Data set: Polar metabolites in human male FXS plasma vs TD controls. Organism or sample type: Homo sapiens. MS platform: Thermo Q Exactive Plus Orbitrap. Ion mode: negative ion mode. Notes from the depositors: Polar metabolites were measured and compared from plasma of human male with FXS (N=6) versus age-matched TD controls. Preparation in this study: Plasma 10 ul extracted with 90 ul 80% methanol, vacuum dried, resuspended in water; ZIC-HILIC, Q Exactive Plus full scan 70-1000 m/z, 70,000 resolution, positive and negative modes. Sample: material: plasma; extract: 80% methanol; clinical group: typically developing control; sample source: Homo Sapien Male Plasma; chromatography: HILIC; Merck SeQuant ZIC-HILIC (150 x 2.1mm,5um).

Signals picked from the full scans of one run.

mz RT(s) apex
134.959 669 7.7e4
139.039 671 7.6e4
118.040 672 7.8e5
133.051 672 6.4e5
90.008 672 4.9e5
135.030 672 1.7e5
196.062 672 1.6e5
174.066 672 1.5e5
156.056 672 1.5e5
255.100 672 1.3e5
200.094 672 1.2e5
172.949 672 1.0e5
165.077 672 9.3e4
172.051 672 8.9e4
149.035 672 8.9e4
176.082 672 8.3e4
153.030 672 8.1e4
177.041 672 8.0e4
79.029 672 7.6e4
217.072 672 7.0e4
190.061 672 6.5e4
120.056 674 6.4e5
211.073 674 1.3e5
164.082 674 1.3e5
158.035 674 1.3e5
204.088 674 1.2e5
169.051 674 1.1e5
158.071 674 1.0e5
162.077 674 9.9e4
199.073 674 9.6e4
141.066 674 7.7e4
203.057 674 7.6e4
219.088 674 7.4e4
237.091 675 1.6e5
94.992 676 3.1e5
252.924 676 1.1e5
78.958 678 3.7e5
107.037 678 1.1e5
209.934 678 8.3e4
172.964 679 1.0e5
